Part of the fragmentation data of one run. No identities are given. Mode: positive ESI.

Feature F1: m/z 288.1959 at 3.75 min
   peak_mz   Relative
=====================
  158.0607         23
  159.0674         34
  160.0725         11
  162.0558         20
  163.0610          7
  172.0742         15
  174.0583          7
  175.0636         21
  176.0695         12
  184.0769         40
  185.0803         16
  186.0811         16
  187.0851         10
  188.0687         13
  189.0736         10
  198.0905         45
  201.0787         11
  212.1072          8
  226.1204          6
  270.1884         34
  286.1804         62
  288.1975        100

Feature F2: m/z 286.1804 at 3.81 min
   peak_mz   Relative
=====================
   83.0863          9
  128.0531         15
  130.0617          8
  145.0493         10
  158.0654         21
  159.0694        100
  160.0698         35
  162.0564         17
  172.0795         47
  175.0607         40
  183.0612         17
  184.0772         34
  186.0876         13
  188.0749         12
  196.0753         13
  198.0866         48
  202.0878         14
  226.1204         12
  270.1823         91
  271.1903          8
  284.2013          8
  286.1803         94

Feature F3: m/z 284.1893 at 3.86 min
   peak_mz   Relative
=====================
  130.0706         24
  158.0598         23
  159.0702         72
  160.0795         28
  162.0620         73
  169.1343         23
  170.0640         28
  171.0796         26
  172.0748         43
  174.0555         46
  175.0639         40
  176.0724         31
  184.0770        100
  185.0813         25
  186.0576         71
  198.0950         70
  212.1029         40
  226.1226         26
  239.1140         27
  240.1303         37
  245.1642         24
  264.1516         25

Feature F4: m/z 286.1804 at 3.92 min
   peak_mz   Relative
=====================
  116.0507          7
  158.0652         12
  159.0699         45
  160.0743          9
  162.0580         13
  172.0769         27
  174.0539         12
  175.0649         22
  183.0676         12
  184.0743         22
  186.0808          8
  188.0705         11
  198.0892         19
  199.0955         10
  202.0829          9
  212.0983          8
  226.1252         12
  240.1500          8
  254.1565         13
  270.1869         15
  284.1895         10
  286.1786        100

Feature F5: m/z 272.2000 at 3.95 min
   peak_mz   Relative
=====================
  130.0663          1
  146.0617          1
  158.0645          3
  158.1927          1
  159.0688         39
  160.0786          4
  167.0738          1
  168.0843          2
  172.0766         17
  173.0760          4
  174.0407          1
  175.0649          5
  183.0587          1
  184.0762         21
  185.0827         13
  186.0895          6
  198.0925          4
  199.1069          2
  212.0989          1
  213.1119          1
  270.1859         37
  272.2021        100

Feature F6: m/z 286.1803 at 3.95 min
   peak_mz   Relative
=====================
  154.0673          9
  159.0677         84
  160.0709         18
  162.0564         33
  168.0832         10
  172.0761         43
  174.0605         12
  175.0652         20
  176.0729          9
  183.0690         18
  184.0726         48
  185.0781         17
  186.0561         34
  188.0747         16
  189.0743          9
  198.0911         63
  199.1003         17
  200.0848          8
  240.1402         10
  268.1694         10
  270.1837         14
  286.1798        100

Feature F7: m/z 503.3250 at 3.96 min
   peak_mz   Relative
=====================
  153.1215          5
  159.0639          2
  162.0561          3
  203.1900          2
  211.0790          3
  242.1486         19
  243.1751          2
  244.1702        100
  245.1739         22
  246.1600          4
  258.1491         12
  260.1645         26
  261.1620          6
  262.1663          4
  351.1962          4
  458.1569          3

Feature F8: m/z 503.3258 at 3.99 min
   peak_mz   Relative
=====================
  114.0949          2
  162.0555          2
  173.0857          2
  189.0785          2
  211.0852          5
  213.0646          2
  244.1692        100
  245.1673         25
  246.1768          2
  258.1759          4
  260.1630         24
  261.1690          8
  361.1188          2

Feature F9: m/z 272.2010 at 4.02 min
   peak_mz   Relative
=====================
  145.0568          2
  158.0619          1
  159.0683         34
  160.0759          3
  161.0764          1
  162.0557          2
  168.0772          1
  172.0749         19
  173.0821          1
  174.0915          1
  175.0607          2
  184.0751         27
  185.0809          8
  186.0913          4
  187.0926          1
  188.0766          3
  189.0803          1
  198.0936          3
  199.0966          1
  214.1347          1
  270.1850         38
  272.2004        100

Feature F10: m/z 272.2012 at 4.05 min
   peak_mz   Relative
=====================
  117.0623          1
  146.0631          3
  158.0616          2
  159.0682         32
  160.0694          6
  161.0757          1
  168.0827          5
  172.0753         14
  173.0816          3
  175.0629          3
  183.0626          1
  184.0755         23
  185.0824         12
  186.0838          4
  188.0725          1
  198.0906          2
  199.0971          2
  200.0980          1
  270.1857         39
  272.2000        100

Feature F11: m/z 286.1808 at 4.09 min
   peak_mz   Relative
=====================
  158.0582         24
  159.0674         83
  160.0730          8
  162.0533         11
  172.0762         34
  174.0582         13
  175.0657         16
  176.0647         10
  183.0712         13
  184.0754         27
  185.0826          9
  186.0851         28
  187.0628          7
  188.0725          9
  197.0858          8
  198.0914         51
  199.0978          7
  200.0798          7
  212.1062          8
  226.1237          9
  284.1925          9
  286.1835        100

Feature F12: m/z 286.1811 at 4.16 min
   peak_mz   Relative
=====================
  116.0509          8
  146.0581          9
  158.0604         22
  159.0683         71
  160.0704          8
  162.0558         31
  172.0775         21
  175.0634         31
  183.0679         16
  184.0759         44
  185.0835         20
  186.0672         18
  187.0595          9
  188.0699          7
  197.0847          9
  198.0918         62
  199.0981          9
  212.1052         14
  240.1392         13
  270.1865          7
  284.2002          8
  286.1805        100

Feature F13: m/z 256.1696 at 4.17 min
   peak_mz   Relative
=====================
   91.0540          9
  140.0575          8
  140.9944          7
  142.0636          7
  146.0591         32
  147.0665         17
  158.0646         11
  159.0691         37
  172.0748         25
  173.0888          9
  175.0636         76
  184.0717         33
  185.0896         12
  186.0555        100
  187.0601         17
  188.0658         12
  189.0793         15
  198.0879         18
  199.0951          8
  200.0695         24
  202.0773         10
  256.1680         42

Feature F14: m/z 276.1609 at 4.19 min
   peak_mz   Relative
=====================
  116.0508          4
  129.0434          3
  130.0663          6
  147.0677          4
  148.0743          4
  158.0591          6
  159.0699         23
  160.0687          9
  162.0550         12
  172.0732          9
  175.0610         56
  176.0671          8
  186.0934         10
  187.0948          5
  188.0693         14
  200.1036          6
  202.0864         16
  203.0901          9
  214.1139          4
  230.1128          7
  273.2032          9
  274.1823        100

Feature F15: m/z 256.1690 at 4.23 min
   peak_mz   Relative
=====================
  117.0622          4
  130.0661          5
  146.0551          5
  147.0673         12
  159.0677         67
  160.0800          4
  170.0971          6
  172.0751         44
  173.0694          7
  175.0640        100
  176.0675          9
  184.0753         33
  185.0813          8
  186.0550         60
  188.0721         29
  198.0950          7
  200.0673          7
  201.0813          5
  202.0885         10
  225.1407          5
  228.0865          4
  256.1689         20

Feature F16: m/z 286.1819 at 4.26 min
   peak_mz   Relative
=====================
  146.0609          5
  158.0605         11
  159.0687         60
  160.0734          8
  162.0540         16
  172.0749         31
  173.0819          4
  175.0631         20
  176.0670          5
  183.0694         14
  184.0751         41
  185.0810         14
  186.0856         14
  188.0722         12
  198.0905         64
  199.0971         12
  200.0994          6
  212.1051         10
  226.1219         10
  240.1351          8
  284.1985          8
  286.1792        100

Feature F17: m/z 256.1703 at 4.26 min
   peak_mz   Relative
=====================
  116.0507          6
  130.0627         11
  142.0633          6
  146.0587         12
  147.0648          9
  158.0641          6
  159.0700        100
  160.0712          7
  171.2129          8
  172.0747         57
  174.0519          7
  175.0641         58
  184.0750         53
  185.0829         37
  186.0547         73
  188.0637         11
  198.0943          8
  200.0763         12
  201.0874          9
  202.0829         10
  225.8683          6
  256.1694         71

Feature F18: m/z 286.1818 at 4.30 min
   peak_mz   Relative
=====================
  146.0601          8
  147.0677          5
  158.0603         13
  159.0692         59
  160.0752          7
  162.0561         22
  172.0762         25
  174.0555          5
  175.0614         18
  176.0712          7
  183.0693         15
  184.0761         28
  185.0844         11
  186.0836         11
  188.0719         11
  198.0909         44
  199.0947          6
  212.1056         10
  226.1272          6
  240.1369          6
  284.2007         10
  286.1815        100

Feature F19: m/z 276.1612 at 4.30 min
   peak_mz   Relative
=====================
  146.0622          6
  147.0707          6
  159.0674         18
  160.0731         12
  161.0791          2
  162.0564          8
  172.0775          6
  173.0816          4
  175.0622         95
  176.0675          6
  177.0693          3
  178.0506          2
  186.0920          7
  187.0948          5
  188.0717         19
  189.0742          6
  200.1063          5
  202.0866          8
  214.1198          5
  273.2046         10
  274.1828        100
  276.1608         13

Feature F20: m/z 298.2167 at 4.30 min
   peak_mz   Relative
=====================
   91.0539         10
  118.0644          4
  146.0294          5
  158.0619          9
  159.0665         34
  160.0710         10
  161.0677          6
  167.0435          4
  171.0629          5
  172.0763         34
  173.0863         15
  175.0626          4
  183.0626          6
  184.0730         16
  186.0908          9
  188.0638         10
  198.0916          7
  200.1125          6
  266.9457          4
  289.1877          4
  296.1950          8
  298.2166        100

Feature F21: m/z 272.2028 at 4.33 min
   peak_mz   Relative
=====================
  158.0604          1
  159.0689         36
  160.0722          4
  162.0544          1
  168.0817          3
  169.0859          1
  172.0762         18
  173.0819          4
  175.0642          2
  184.0765         23
  185.0832         12
  186.0896          6
  198.0917          2
  199.1000          1
  200.1077          1
  270.1870         42
  272.2023        100

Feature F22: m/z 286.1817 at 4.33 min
   peak_mz   Relative
=====================
  146.0590          5
  158.0605         16
  159.0685         86
  160.0740          6
  162.0551         34
  172.0756         30
  173.0817          7
  175.0629         20
  176.0706          5
  183.0685          9
  184.0763         27
  185.0830         12
  186.0870         21
  188.0709         14
  198.0920         44
  199.0956          7
  212.1129          8
  214.1237          5
  226.1238          6
  240.1376          5
  284.2012         13
  286.1801        100

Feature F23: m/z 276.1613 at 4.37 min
   peak_mz   Relative
=====================
  146.0611          6
  147.0653         12
  159.0681         30
  160.0698          6
  161.0688          6
  162.0581          9
  172.0739         14
  173.0804          6
  175.0630         83
  176.0659          9
  178.0537          3
  186.0887          7
  187.0939          3
  188.0703          4
  189.0803          5
  202.0877          6
  273.2040         17
  274.1839        100
  276.1626         12

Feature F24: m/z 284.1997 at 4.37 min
   peak_mz   Relative
=====================
  130.0647         16
  158.0623         21
  159.0685         90
  160.0769         14
  162.0557         17
  172.0774         27
  174.0565         11
  175.0656         18
  183.0705         30
  184.0753         77
  185.0794         28
  186.0636         25
  188.0695         13
  196.0781         10
  198.0912        100
  199.0972         11
  202.0880         11
  212.1095         24
  226.1226         14
  240.1354         12
  268.1703         10
  284.1985         56

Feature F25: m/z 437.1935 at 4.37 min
   peak_mz   Relative
=====================
  145.1107          6
  176.0674         10
  196.0843         11
  283.9649         10
  290.9787          6
  303.1284         11
  366.0298         12
  375.2084          9
  408.2800          7
  409.2594         14
  437.1966        100

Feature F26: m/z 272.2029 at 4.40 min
   peak_mz   Relative
=====================
  158.0590          2
  159.0686         41
  160.0721          5
  168.0810          4
  172.0761         17
  173.0814          4
  175.0632          1
  184.0762         23
  185.0819         14
  186.0889          5
  187.0951          1
  198.0918          2
  199.0954          2
  270.1855         37
  272.2012        100

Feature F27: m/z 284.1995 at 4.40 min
   peak_mz   Relative
=====================
  146.0596         11
  158.0606         29
  159.0684         78
  160.0713         16
  162.0537         35
  171.0625         14
  172.0767         35
  174.0530         29
  175.0600         29
  176.0667         14
  183.0661         26
  184.0753         70
  185.0815         21
  186.0594         31
  188.0698         27
  196.0751          8
  198.0911        100
  199.0972         16
  212.1064         33
  226.1219         10
  240.1348          9
  284.1985         51

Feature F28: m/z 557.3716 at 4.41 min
   peak_mz   Relative
=====================
  159.0644          8
  185.0816          4
  191.0294          4
  214.0895          4
  243.7783          4
  270.1850        100
  271.1913         31
  271.8516          3
  272.1997         99
  273.1971         20
  284.1961         11
  285.2092          3
  286.1794         52
  287.1743          6
  288.1953         86
  289.1955         10
  290.1935          3
  291.8922          3
  298.9365          5
  299.2121          5
  400.3842          4
  437.2256          4

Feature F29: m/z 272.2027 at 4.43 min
   peak_mz   Relative
=====================
  130.0665          2
  145.0517          1
  146.0603          1
  158.0600          1
  159.0693         50
  160.0719          6
  168.0803          3
  172.0762         21
  173.0812          5
  175.0641          3
  184.0759         29
  185.0824         15
  186.0884          6
  198.0919          3
  199.0972          1
  270.1862         48
  272.2025        100

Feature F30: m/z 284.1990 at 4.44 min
   peak_mz   Relative
=====================
  146.0595         13
  158.0603         29
  159.0683         79
  160.0747         31
  162.0549         15
  172.0762         25
  174.0533         13
  175.0608         39
  176.0663         13
  183.0685         25
  184.0740         88
  185.0831         16
  186.0578         36
  188.0688         19
  196.0713         10
  198.0909        100
  199.0956         15
  212.1082         35
  226.1236         15
  240.1384         21
  268.1686          9
  284.2005         26

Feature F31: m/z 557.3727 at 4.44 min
   peak_mz   Relative
=====================
   83.0863          4
  141.1000          3
  157.0881          5
  159.0656          9
  162.0591          4
  174.0602          4
  185.0808          4
  186.0839          4
  188.0722          4
  210.1536          4
  270.1835         88
  271.1893         23
  272.2004        100
  273.2072         12
  284.1833          4
  286.1788         53
  287.1803          9
  288.1932         55
  289.1963         15
  298.2080          7
  309.1618          3
  415.1214          3

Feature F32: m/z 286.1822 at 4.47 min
   peak_mz   Relative
=====================
  146.0574          8
  158.0595         15
  159.0683         86
  160.0746          7
  162.0556         28
  172.0753         28
  174.0570          6
  175.0623         29
  176.0696          8
  183.0683         14
  184.0751         44
  185.0826         13
  186.0867         23
  188.0707          9
  198.0909         51
  199.0958         10
  212.1071         11
  226.1243          4
  240.1361          7
  270.1853          5
  284.1975          5
  286.1822        100

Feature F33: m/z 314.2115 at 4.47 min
   peak_mz   Relative
=====================
  143.0678          8
  144.0760          9
  146.0611          9
  158.0581         13
  159.0680        100
  160.0694         18
  162.0581         13
  171.0460          8
  172.0748         58
  173.0777         13
  175.0627         42
  184.0778         26
  185.0860          9
  186.0925          9
  188.0683         19
  197.0851         14
  198.0925         16
  216.1028         24
  268.1703          9
  296.1984         25
  298.2100         13
  314.2072         64

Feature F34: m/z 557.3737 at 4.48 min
   peak_mz   Relative
=====================
   95.0873          3
  159.0836          3
  172.0729          4
  184.0728          3
  185.0841          3
  186.0565          4
  199.1036          3
  216.0996          3
  222.9177          3
  269.1786          3
  270.1863        100
  271.1890          8
  272.1991         94
  273.2021         10
  285.3305          3
  286.1814         97
  287.1818          9
  288.1970         48
  308.1652          3
  409.3624          6
  453.0406          3
  467.8115          3

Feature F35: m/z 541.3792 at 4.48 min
   peak_mz   Relative
=====================
  191.0561          3
  270.0857          2
  270.1865        100
  271.1882         29
  272.2010         67
  273.0829          3
  273.2033          8
  274.2061          2
  286.1745          5
  287.1747          2
  289.1981          2
  520.0521          3

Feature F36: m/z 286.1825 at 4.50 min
   peak_mz   Relative
=====================
  146.0607          6
  158.0605         14
  159.0682         71
  160.0725          6
  162.0541         27
  172.0757         22
  173.0802          6
  174.0552          5
  175.0623         29
  176.0704          8
  183.0676         13
  184.0756         42
  185.0813         10
  186.0802          8
  188.0702         11
  198.0909         46
  199.0956          8
  212.1070          9
  226.1223          5
  240.1379          5
  284.1999          6
  286.1817        100

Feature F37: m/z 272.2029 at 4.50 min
   peak_mz   Relative
=====================
  130.0667          1
  146.0556          1
  158.0582          1
  159.0683         40
  160.0723          4
  168.0796          3
  169.0849          1
  172.0761         17
  173.0803          4
  175.0622          5
  184.0759         26
  185.0824         18
  186.0896          6
  188.0727          1
  198.0916          3
  199.0970          1
  200.1060          1
  270.1865         43
  272.2017        100

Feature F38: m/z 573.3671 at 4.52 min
   peak_mz   Relative
=====================
  119.0148          4
  159.0679          3
  162.0556          4
  174.0431          4
  175.0621          4
  198.0883          4
  201.0779          4
  226.1169          4
  229.1462          3
  271.1898          7
  272.1997          6
  273.1984          6
  284.1951         12
  285.2117          7
  286.1793        100
  287.1834         26
  288.1961         55
  289.1902          5
  290.2067          7
  296.1986          4
  314.2141          4
  373.1609          5

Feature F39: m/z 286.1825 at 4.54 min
   peak_mz   Relative
=====================
  146.0582          8
  158.0599         11
  159.0685         82
  160.0733          9
  162.0550         21
  172.0750         23
  174.0573          6
  175.0623         30
  176.0698          5
  183.0690         14
  184.0746         40
  185.0804         12
  186.0809         13
  188.0709         10
  198.0913         51
  199.0950          8
  202.0856          5
  212.1072          8
  226.1252          7
  240.1380          6
  284.2015         27
  286.1805        100

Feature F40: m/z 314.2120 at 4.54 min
   peak_mz   Relative
=====================
  120.0360          7
  158.0642         20
  159.0670         43
  160.0715         14
  161.0917          6
  162.0594         22
  172.0762         37
  173.0828          9
  175.0609         30
  176.0688          7
  183.0721         10
  184.0729         30
  185.0803          6
  186.0925          8
  188.0748         16
  196.0768          8
  198.0972         19
  212.1040         15
  217.1033          6
  240.1315          6
  296.1945          9
  314.2098        100

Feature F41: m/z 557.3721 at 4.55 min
   peak_mz   Relative
=====================
  162.0529          2
  185.0836          3
  189.0788          2
  198.0886          6
  199.0946          3
  202.0374          3
  270.1859        100
  271.1871         16
  272.2018         97
  273.2118         11
  276.6971          3
  284.2023         16
  285.2162          4
  286.1795         84
  287.1855          7
  288.1952         31
  289.1967          8
  302.2411          3
  364.7137          4

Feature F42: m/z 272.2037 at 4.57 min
   peak_mz   Relative
=====================
  130.0656          2
  158.0605          2
  159.0692         60
  160.0727          8
  168.0811          6
  172.0773         26
  173.0814          7
  184.0768         35
  185.0832         24
  186.0893          9
  187.0924          1
  198.0918          3
  270.1863         64
  272.2037        100

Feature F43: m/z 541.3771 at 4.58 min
   peak_mz   Relative
=====================
  185.0833          2
  270.1857         99
  271.1879         17
  272.2015        100
  273.2024         11

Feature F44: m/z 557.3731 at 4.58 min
   peak_mz   Relative
=====================
  270.1850        100
  271.1896         16
  272.2008         74
  273.2050          7
  284.2019         18
  285.2049          8
  286.1837         47
  287.1855          6
  288.1965         37
  289.1992         11
  408.4218          2

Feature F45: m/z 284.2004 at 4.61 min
   peak_mz   Relative
=====================
  146.0615         14
  158.0606         25
  159.0692         79
  162.0571         22
  172.0754         28
  174.0560         19
  175.0612         71
  176.0703         15
  183.0679         45
  184.0762         96
  185.0823         22
  186.0578         70
  187.0600          8
  188.0724         33
  198.0916        100
  199.0934         20
  200.0759         13
  212.1069         14
  226.1224         10
  240.1410         16
  268.1748          8
  284.1985         28

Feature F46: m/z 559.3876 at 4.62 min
   peak_mz   Relative
=====================
  162.0560          3
  185.0776          3
  270.1868         27
  271.1906          7
  272.2027        100
  273.2064         12
  286.1841          8
  287.1794          2
  288.1975         59
  289.1984         16

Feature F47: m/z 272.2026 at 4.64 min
   peak_mz   Relative
=====================
  130.0633          1
  159.0682         36
  160.0716          2
  168.0816          2
  172.0757         18
  173.0802          4
  175.0627          4
  184.0757         14
  185.0821          6
  186.0820          3
  187.0979          1
  188.0719          1
  198.0875          1
  200.1043          1
  270.1862         16
  272.2019        100

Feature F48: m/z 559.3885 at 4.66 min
   peak_mz   Relative
=====================
  159.0680          5
  241.0700          5
  247.2450          4
  260.1684          4
  270.1894         37
  271.1863          6
  272.2029         80
  273.2059         17
  274.1804          4
  284.2020          8
  286.1758         10
  288.1959        100
  289.2025         21
  298.2142         16
  299.2204          4
  302.2178          5
  326.1682          5
  445.1804          4
  458.4169          6

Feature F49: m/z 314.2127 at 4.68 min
   peak_mz   Relative
=====================
  145.0514          6
  158.0614         13
  159.0669         47
  160.0718          9
  162.0538          8
  172.0761         31
  173.0826          7
  174.0553          5
  175.0619         10
  176.0668          6
  183.0710          7
  184.0759         19
  185.0857          5
  186.0856          6
  188.0717         13
  196.0723          6
  198.0907          4
  202.0864          8
  212.1061          6
  216.1003          9
  296.1983         10
  314.2128        100

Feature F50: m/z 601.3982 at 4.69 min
   peak_mz   Relative
=====================
  159.0679         12
  174.0859          5
  184.0732          5
  229.0989          4
  284.2019          3
  286.1877          9
  288.1981         50
  289.1996         12
  290.2020          4
  297.1989          4
  298.1968          5
  305.1411          6
  312.1991          9
  313.1880          6
  314.2129        100
  315.1062          4
  315.2147         22
  316.2146         11
  409.1701          5
  448.9808          3
  485.5276          6
  506.5942          6

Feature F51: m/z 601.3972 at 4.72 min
   peak_mz   Relative
=====================
  159.0678          5
  163.0557          5
  174.0520          6
  179.0232          5
  197.0854          5
  199.0949          4
  225.0508          5
  286.1997          5
  288.1988         65
  289.1965         19
  290.1967          6
  292.0564          6
  296.1948          6
  298.2062          7
  311.1717          4
  312.2019          6
  313.2046          7
  314.2086        100
  315.2125         20
  316.1571          4
  331.2177          5
  449.3180          6

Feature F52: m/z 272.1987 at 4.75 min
   peak_mz   Relative
=====================
  142.0633          7
  146.0567          9
  158.0563         15
  159.0666         49
  159.1319          8
  160.0765          6
  168.0830          8
  170.0722          6
  172.0781         26
  173.0756         10
  175.0603         30
  184.0760         48
  185.0856         23
  186.0664         35
  188.0682          5
  198.1067          5
  200.0972          6
  202.0829          7
  244.1571          8
  265.9466          7
  270.1840         96
  272.1992        100

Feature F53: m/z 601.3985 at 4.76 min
   peak_mz   Relative
=====================
  158.9631          4
  160.0741          4
  161.0837          6
  174.0603          6
  184.0705          4
  200.1124          5
  216.0997          5
  236.1562          5
  277.1323          6
  286.1736          9
  288.1915         76
  298.1992          6
  299.2126          9
  312.1956         33
  314.2110        100
  315.2176         38
  317.2047          6
  318.2281          5
  331.1496          9
  336.2021          4
  353.2175          6
  379.1699          5

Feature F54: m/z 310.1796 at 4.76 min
   peak_mz   Relative
=====================
  130.0661          6
  134.0654          6
  146.0583          7
  153.1271          6
  158.0593         11
  159.0676         24
  162.0573         28
  172.0710         23
  174.0519          6
  175.0642         15
  176.0734          9
  184.0738        100
  185.0856         20
  186.0705          6
  188.0668         10
  196.0764         21
  197.0763          9
  198.0920         18
  199.0977          8
  200.1124          6
  210.0901         14
  213.0838          7

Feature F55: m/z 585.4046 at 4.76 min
   peak_mz   Relative
=====================
  159.0676          7
  160.0822          4
  172.0730          4
  173.0023          4
  184.0729          4
  199.1038          3
  271.1904          4
  288.1965         26
  289.1983          5
  290.2073          6
  296.2010         32
  297.2040         10
  298.1111          3
  298.2153        100
  298.9017          4
  299.2202         23
  300.2094          6
  301.1895          4
  314.2322          5
  315.2098          4
  326.2940          4
  395.0967          3

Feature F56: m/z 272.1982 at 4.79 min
   peak_mz   Relative
=====================
  120.0394          4
  144.0378          6
  145.0525          4
  158.0644          5
  159.0685         20
  160.0748          4
  162.0641          4
  168.0782          5
  170.0900          3
  172.0763          8
  173.0946          6
  175.0641         18
  184.0724         22
  185.0826         20
  186.0693          4
  188.0637          3
  198.0798          6
  212.1130          4
  214.1179          4
  219.1180          4
  270.1866         25
  272.2003        100

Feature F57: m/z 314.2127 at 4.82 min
   peak_mz   Relative
=====================
  146.0605          4
  158.0601          6
  159.0685         32
  160.0738          8
  162.0554         11
  172.0762         26
  174.0553          6
  175.0622         18
  176.0682          9
  183.0680          5
  184.0748         20
  185.0805          7
  186.0877          8
  188.0700         13
  196.0730          4
  198.0918         12
  202.0840          3
  210.0952          3
  240.1400          4
  296.1952          9
  312.2056          6
  314.2115        100

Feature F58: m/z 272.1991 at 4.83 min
   peak_mz   Relative
=====================
  147.0676          6
  159.0708         28
  163.0555          4
  168.0830          7
  169.0844          4
  172.0786         20
  173.0778          6
  175.0629         13
  176.0675          4
  184.0735         20
  185.0839         10
  186.0695          4
  188.0781          4
  198.0887         10
  199.0947          5
  202.0828          5
  212.1079          4
  270.1846         37
  272.2017        100

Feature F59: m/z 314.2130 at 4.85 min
   peak_mz   Relative
=====================
  146.0589          7
  158.0602         10
  159.0682         49
  160.0741         10
  162.0556         10
  172.0779         24
  173.0821          4
  174.0590          5
  175.0645         20
  176.0723          6
  183.0690          6
  184.0760         17
  185.0827          6
  186.0895          6
  188.0714          8
  198.0923          7
  202.0872          4
  210.0895          4
  216.1026          5
  296.2031          6
  312.2245          5
  314.2124        100

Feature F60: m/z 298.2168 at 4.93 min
   peak_mz   Relative
=====================
  117.0555          2
  130.0591          2
  158.0565          2
  159.0683         37
  160.0737          3
  162.0805          1
  168.0813          5
  172.0756         28
  173.0814          5
  175.0627          6
  183.0664          3
  184.0746         20
  185.0819         14
  186.0915          8
  196.0712          1
  198.0930          6
  199.0956          1
  214.0930          2
  216.1000          2
  227.1156          2
  296.2007          4
  298.2169        100

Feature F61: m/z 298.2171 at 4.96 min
   peak_mz   Relative
=====================
  157.0803          1
  158.0666          2
  159.0685         41
  160.0717          5
  168.0826          4
  172.0754         24
  173.0809          5
  175.0626          2
  183.0686          2
  184.0753         40
  185.0834         18
  186.0908         11
  187.0972          2
  198.0909          8
  210.0925          2
  211.0975          1
  212.1133          1
  216.0999          1
  242.1594          1
  243.1579          1
  296.2000          4
  298.2169        100

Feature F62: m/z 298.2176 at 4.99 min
   peak_mz   Relative
=====================
  130.0663          1
  158.0607          2
  159.0685         34
  160.0715          4
  168.0829          5
  172.0760         23
  173.0799          6
  177.0417          1
  183.0655          4
  184.0753         36
  185.0823         16
  186.0892          8
  196.0772          1
  197.0748          1
  198.0923          5
  199.0991          2
  200.1020          2
  210.0893          4
  212.1131          1
  224.1094          1
  296.1997          7
  298.2180        100

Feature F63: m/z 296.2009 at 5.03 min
   peak_mz   Relative
=====================
  130.0609          6
  137.0263          3
  145.0536          5
  159.0701         38
  160.0760          9
  167.0721          4
  168.0814         15
  172.0761         50
  173.0778          6
  183.0671          5
  184.0747        100
  185.0831         65
  186.0892          7
  196.0690          3
  197.0791          6
  198.0943         12
  199.0950          3
  210.0948         10
  211.1011          5
  212.1039          4
  225.1026          4
  296.2005         21

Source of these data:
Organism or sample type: Pseudomonas aeruginosa
Mass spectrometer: microTOF LC
This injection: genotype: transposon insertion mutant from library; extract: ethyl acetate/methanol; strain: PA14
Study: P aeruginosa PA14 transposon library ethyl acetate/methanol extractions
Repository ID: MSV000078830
